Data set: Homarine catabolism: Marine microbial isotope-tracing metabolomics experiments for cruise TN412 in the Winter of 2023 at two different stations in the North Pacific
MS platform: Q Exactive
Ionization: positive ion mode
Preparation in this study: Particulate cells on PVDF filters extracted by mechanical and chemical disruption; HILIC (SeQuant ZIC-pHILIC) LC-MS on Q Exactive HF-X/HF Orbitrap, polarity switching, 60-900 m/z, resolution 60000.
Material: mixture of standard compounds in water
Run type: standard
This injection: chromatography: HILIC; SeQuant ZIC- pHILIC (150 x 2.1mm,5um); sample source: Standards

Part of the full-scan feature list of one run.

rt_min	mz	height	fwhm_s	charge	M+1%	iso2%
1.07	341.104	1.3e6	91	-	-	-
1.08	104.071	3.6e5	38	-	-	-
1.10	118.065	8.2e5	8	-	-	-
1.19	88.076	3.5e5	7	-	-	-
1.25	118.065	8.6e5	5	-	-	-
1.27	98.072	1.1e6	4	-	-	-
1.27	73.077	9.8e5	4	-	-	-
1.27	101.071	8.9e5	4	-	-	-
1.27	112.087	6.3e5	4	-	-	-
1.27	94.046	4.5e5	19	-	-	-
1.27	97.077	4.3e5	4	-	-	-
1.27	110.072	3.2e5	4	-	-	-
1.27	140.082	3.1e5	4	-	-	-
1.27	85.077	2.5e5	4	-	-	-
1.27	103.087	2.4e5	4	-	-	-
1.30	96.089	3.4e5	24	-	-	-
1.30	88.076	3.2e5	26	-	-	-
1.32	118.065	8.4e5	8	-	-	-
1.32	104.071	3.8e5	16	-	-	-
1.41	460.149	1.4e6	10	1	19	11
1.41	432.118	9.4e5	9	1	19	13
1.42	437.073	3.4e5	9	-	-	-
1.50	292.175	3.0e5	17	1	17	-
1.52	352.233	2.0e6	9	1	17	2
1.52	234.134	8.5e5	18	-	-	-
1.52	380.264	7.7e5	10	1	21	3
1.52	131.070	4.5e5	6	-	-	-
1.52	380.228	3.9e5	9	1	21	-
1.53	220.118	6.4e5	18	-	-	-
1.55	73.077	5.2e5	4	-	-	-
1.55	101.071	2.7e5	4	-	-	-
1.55	366.212	2.6e5	9	1	14	-
1.55	112.087	2.6e5	7	-	-	-
1.58	101.060	1.5e6	16	1	5	-
1.58	262.165	8.5e5	18	1	14	-
1.58	264.181	5.6e5	9	1	14	-
1.58	248.149	3.8e5	20	1	14	-
1.59	207.159	1.5e6	10	1	12	-
1.59	252.217	5.0e5	9	1	11	-
1.59	221.185	3.9e5	12	1	11	-
1.59	96.089	3.3e5	10	-	-	-
1.61	308.207	2.6e6	8	1	15	2
1.61	364.197	1.2e6	8	1	19	-
1.61	159.102	1.0e6	10	1	8	-
1.61	224.186	8.9e5	9	1	12	-
1.61	130.086	6.2e5	6	1	6	-
1.61	218.102	5.3e5	8	1	13	-
1.62	246.134	3.6e5	8	-	-	-
1.64	225.196	3.9e5	18	-	-	-
1.65	204.087	5.0e6	6	1	9	1
1.65	232.118	2.6e6	7	1	11	1
1.65	84.045	2.8e5	16	-	-	-
1.67	163.133	3.6e5	18	-	-	-
1.68	260.164	3.3e6	24	1	18	-
1.68	217.107	5.9e5	17	1	11	-
1.68	116.071	3.5e5	12	-	-	-
1.70	260.149	7.4e5	8	1	12	-
1.70	131.070	5.9e5	14	1	7	-
1.70	133.086	5.5e5	15	1	10	-
1.71	294.191	6.4e6	7	1	14	1
1.71	115.076	1.6e6	20	1	7	-
1.71	87.045	1.3e6	18	1	5	-
1.71	85.029	9.0e5	14	-	-	-
1.71	271.115	4.3e5	6	1	10	-
1.71	96.089	3.5e5	6	-	-	-
1.73	350.181	1.3e6	8	1	17	4
1.73	145.086	1.2e6	8	1	9	-
1.74	278.160	4.9e6	7	1	12	2
1.74	223.125	1.3e6	15	1	15	-
1.74	118.065	8.4e5	21	-	-	-
1.74	250.128	7.8e5	7	1	11	-
1.74	233.102	6.7e5	6	1	12	-
1.74	255.084	4.9e5	7	1	14	-
1.74	327.031	4.6e5	9	1	11	10
1.74	305.049	4.3e5	7	1	13	9
1.74	203.091	3.2e5	9	-	-	-
1.74	88.076	3.2e5	8	-	-	-
1.74	266.160	2.5e5	9	1	17	-
1.76	217.078	4.4e5	13	1	14	-
1.78	96.089	3.5e5	11	-	-	-
1.81	320.170	1.6e6	15	1	16	2
1.81	292.139	6.0e5	16	-	-	-
1.82	137.163	6.3e6	7	1	3	-
1.82	133.138	1.8e6	8	1	8	2
1.82	134.145	3.6e5	7	1	9	-
1.84	138.167	4.7e5	7	-	-	-
1.85	118.065	8.1e5	11	-	-	-
1.87	246.134	7.6e5	6	1	10	-
1.88	280.175	3.0e6	7	1	13	2
1.88	119.071	2.6e5	6	-	-	-
1.90	117.055	3.5e5	7	-	-	-
1.96	264.144	2.4e6	7	1	12	2
1.96	236.113	6.2e5	6	1	10	-
1.96	241.068	3.3e5	6	-	-	-
1.97	88.076	3.4e5	16	-	-	-
1.97	219.086	3.2e5	6	1	12	-
1.99	104.071	4.2e5	40	-	-	-
1.99	96.089	3.5e5	26	-	-	-
2.00	118.065	8.7e5	6	-	-	-
2.02	80.050	7.6e5	7	1	6	-
